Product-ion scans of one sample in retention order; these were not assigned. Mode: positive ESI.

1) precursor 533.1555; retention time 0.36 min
strong (>30%): 191.0391 200.0437 272.0661 281.0711
medium (5-30%): 127.0358 145.0497 149.0284 182.0324 189.0088 201.0474 209.0492 218.0503 219.0161 249.0287 261.0292 263.0593 279.0389 282.0715 309.0507 321.0546 353.0944 362.0967 381.0713 399.0798 441.0890

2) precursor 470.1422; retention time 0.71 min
strong (>30%): 181.0718 417.0945
medium (5-30%): 138.0653 182.0753 237.0289 255.0404 273.0498 399.0871 403.1089 405.1026 418.0966 423.1087 435.1040
weak (<5%): 218.0567 274.0550 374.0887 421.1143

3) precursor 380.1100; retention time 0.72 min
strong (>30%): 181.0717 203.0532 273.0507
medium (5-30%): 138.0664 182.0757 221.0633 237.0283 255.0405
weak (<5%): 137.0825 139.0668 163.0599 204.0560 219.0169 274.0516 291.0610 374.0891

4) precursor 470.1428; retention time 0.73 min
strong (>30%): 181.0721 273.0507 417.0939
medium (5-30%): 138.0659 182.0746 237.0301 255.0395 399.0831 403.1032 405.1019 418.0980 421.1176 423.1110
weak (<5%): 274.0528 374.0912 404.1057 435.1000

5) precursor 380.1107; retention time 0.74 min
strong (>30%): 181.0717 203.0543 273.0509
medium (5-30%): 138.0659 182.0746 221.0644 237.0299 255.0393 274.0533
weak (<5%): 110.0702 139.0667 163.0607 204.0556 219.0209 256.0392 291.0605 374.0871

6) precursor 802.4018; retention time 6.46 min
strong (>30%): 337.2738 556.3039 557.3072
medium (5-30%): 122.0593 140.0693 152.0719 188.0908 220.0362 338.2766 478.2895 538.2946 539.2976 558.3086 586.3174 587.3215 604.3256 766.3798 802.3954
weak (<5%): 134.0581 153.0739 170.0795 206.1042 276.0591 294.0754 339.2810 350.1447 479.2949 568.3046 605.3309 640.3497 767.3807 784.3890 785.3931

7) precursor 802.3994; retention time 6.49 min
strong (>30%): 337.2744 556.3027 557.3066
medium (5-30%): 122.0619 140.0704 152.0693 170.0767 188.0899 220.0370 294.0738 338.2770 478.2924 538.2914 539.3070 558.3104 586.3114 587.3249 604.3232 784.3869 802.3984
weak (<5%): 206.1029 339.2782 350.1419 368.1534 766.3752

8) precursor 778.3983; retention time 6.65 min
strong (>30%): 313.2734 532.3043
medium (5-30%): 92.0490 140.0685 152.0686 220.0376 314.2780 454.2971 514.2847 533.3113 562.3138 742.3844

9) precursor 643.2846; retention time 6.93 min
strong (>30%): 286.9893 463.2191 643.2870
medium (5-30%): 206.1033 214.9888 216.9850 234.9958 287.9927 305.0036 339.2860 464.2231 465.2272
weak (<5%): 339.3227 559.3264

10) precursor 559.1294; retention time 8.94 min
strong (>30%): 559.1332
medium (5-30%): 223.0623 225.0589 287.0059 299.0615 300.0604 301.0583 357.0683
weak (<5%): 73.0465 224.0679 227.0438 266.9950 283.0493 285.0093 301.2151 355.0705 356.0683 358.0700 361.0247

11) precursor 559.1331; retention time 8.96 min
strong (>30%): 559.1299
medium (5-30%): 223.0650 285.0063 287.0124 299.0642 300.0601 301.0583 357.0686
weak (<5%): 73.0472 224.0614 225.0508 226.0429 227.0411 286.0081 302.0579 355.0744 356.0751 358.0687 359.0750 374.1024

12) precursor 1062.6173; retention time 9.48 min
strong (>30%): 597.4887 598.4912
medium (5-30%): 152.0694 220.0365 466.1316 599.4931 816.5174 817.5186 1062.6110
weak (<5%): 250.0469 268.0577 286.0681 350.1456 430.1086 448.1240 818.5204 846.5233 847.5381 864.5450 1026.5933 1027.6014

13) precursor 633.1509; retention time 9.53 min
strong (>30%): 633.1516
medium (5-30%): 223.0609 224.0636 225.0590 285.0076 286.0109 287.0068 299.0612 300.0643 301.0566 355.0706 356.0688 357.0674 358.0680 361.0296
weak (<5%): 73.0473 91.0559 167.0558 226.0474 227.0400 266.9993 268.9893 281.0534 282.0499 302.0558 359.0322 360.0290 362.0222 371.1060 372.1028 373.0981 375.0854 411.3537 431.0825 433.3357

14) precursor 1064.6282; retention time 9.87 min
strong (>30%): 599.5042 600.5074
medium (5-30%): 152.0696 220.0371 466.1336 601.5125 818.5337 819.5357 1064.6292
weak (<5%): 250.0482 263.2368 268.0567 350.1435 430.1109 448.1203 820.5444 848.5451 866.5474 1028.6133 1046.6116 1047.6198

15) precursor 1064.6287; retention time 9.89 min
strong (>30%): 599.5035 600.5070
medium (5-30%): 152.0700 220.0371 466.1325 601.5099 818.5330 819.5366 1064.6279
weak (<5%): 250.0472 263.2369 268.0580 430.1103 448.1246 820.5400 848.5477 1028.6089 1046.6200

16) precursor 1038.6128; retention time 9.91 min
strong (>30%): 573.4883 574.4927
medium (5-30%): 220.0370 466.1315 575.4917 792.5178 793.5268
weak (<5%): 152.0696 250.0463 268.0556 286.0696 350.1436 430.1076 448.1212 576.4988 736.5372 794.5179 822.5304 1038.6100

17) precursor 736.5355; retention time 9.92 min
strong (>30%): 736.5338
weak (<5%): 184.0693 482.2884 482.3163 556.4662 733.5311

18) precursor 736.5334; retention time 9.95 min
strong (>30%): 736.5341
weak (<5%): 184.0728 482.3018 733.5590 734.5224

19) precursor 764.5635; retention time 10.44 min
strong (>30%): 764.5648
medium (5-30%): 184.0732
weak (<5%): 482.3094

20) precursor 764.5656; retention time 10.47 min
strong (>30%): 764.5659
weak (<5%): 184.0702 185.0746 482.3109 762.5248

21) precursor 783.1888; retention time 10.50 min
strong (>30%): 184.0737 781.1869 783.1889
medium (5-30%): 617.4832
weak (<5%): 185.0744 262.2509 301.0632 356.0700 357.0651 358.0741 361.0256

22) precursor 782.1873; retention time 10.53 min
strong (>30%): 184.0734
medium (5-30%): 782.1932
weak (<5%): 185.0757 356.0710 357.0688

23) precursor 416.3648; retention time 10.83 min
strong (>30%): 151.0753 416.3672
medium (5-30%): 150.0672 152.0768 177.0916 191.1082 192.1091
weak (<5%): 221.0562

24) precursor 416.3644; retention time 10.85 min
strong (>30%): 150.0670 151.0746 416.3624
medium (5-30%): 123.0769 152.0786 191.1105
weak (<5%): 164.0864

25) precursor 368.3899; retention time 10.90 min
strong (>30%): 368.3898
weak (<5%): 88.0746

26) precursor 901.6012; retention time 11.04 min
strong (>30%): 901.5966
weak (<5%): 87.0437 200.1234 203.1294 417.2459 475.2868 533.3339 575.5163 591.3754 601.5208 602.5185 765.4995 878.5958 879.1148

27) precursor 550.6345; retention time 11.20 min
strong (>30%): 550.6282
weak (<5%): 383.3181

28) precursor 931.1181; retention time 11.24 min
strong (>30%): 931.1241
medium (5-30%): 475.2899 577.5179 579.5378 605.5443 762.5005
weak (<5%): 87.0445 164.0094 265.2504 417.2489 578.5170 580.5362 591.3707 606.5475 763.5039 765.5089 928.6400

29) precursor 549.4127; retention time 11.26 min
strong (>30%): 549.4156
medium (5-30%): 299.2242 305.1417 321.2095 355.2834 439.3806 440.3790 461.3591

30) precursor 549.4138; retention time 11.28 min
strong (>30%): 549.4199
medium (5-30%): 271.2018 305.1479 383.3209

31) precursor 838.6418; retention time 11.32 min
strong (>30%): 838.6372
weak (<5%): 148.9988

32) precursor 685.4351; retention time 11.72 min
strong (>30%): 685.4368
weak (<5%): 683.4375

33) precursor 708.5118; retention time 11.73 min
strong (>30%): 495.2681 551.3278 552.3296 607.3911 608.3936 663.4548 664.4562
medium (5-30%): 439.2053 496.2690 553.3337 609.3945 665.4691 706.1367
weak (<5%): 705.4592 705.8015

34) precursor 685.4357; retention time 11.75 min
strong (>30%): 685.4361
weak (<5%): 685.2764

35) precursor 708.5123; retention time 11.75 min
strong (>30%): 495.2676 551.3304 552.3309 607.3921 608.3954 663.4534 664.4561
medium (5-30%): 439.2021 496.2698 553.3353 609.3994 665.4610
weak (<5%): 383.1464 440.2049 497.2746 705.4610 708.5102

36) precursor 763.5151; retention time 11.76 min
strong (>30%): 101.0709
medium (5-30%): 120.9665 164.0075 621.4825 719.4636
weak (<5%): 102.0741 599.5163 622.4998 720.4710 763.5041

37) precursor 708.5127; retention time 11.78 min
strong (>30%): 495.2663 551.3304 552.3311 607.3923 608.3953 663.4540 664.4579
medium (5-30%): 439.2027 496.2700 553.3338 609.3959 665.4642
weak (<5%): 440.2042 497.2753 708.5135

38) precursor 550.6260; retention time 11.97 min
strong (>30%): 550.6293

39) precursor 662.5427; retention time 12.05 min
strong (>30%): 439.3770 461.3572 662.5376
medium (5-30%): 183.1801 440.3796 462.3585 551.3242

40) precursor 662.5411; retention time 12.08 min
strong (>30%): 439.3757 461.3620 662.5410
medium (5-30%): 412.3571 440.3801 462.3602 495.2658

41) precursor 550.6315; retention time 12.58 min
strong (>30%): 550.6303
weak (<5%): 298.3450

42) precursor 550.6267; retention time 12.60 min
strong (>30%): 550.6282
weak (<5%): 550.5400

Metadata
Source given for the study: food metagenome
MS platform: maXis
Preparation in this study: Ethanol extraction of food; C18 reversed-phase UHPLC, Bruker maXis Impact QTOF, positive polarity LC-MS/MS.
Material: MMs_Milk_Chocolate_Candies_formerly_MMs_Plain_Chocolate_Candies
Method: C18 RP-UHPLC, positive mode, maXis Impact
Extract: ethanol
Data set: GFOP - Food - Plate23 candy complex
MassIVE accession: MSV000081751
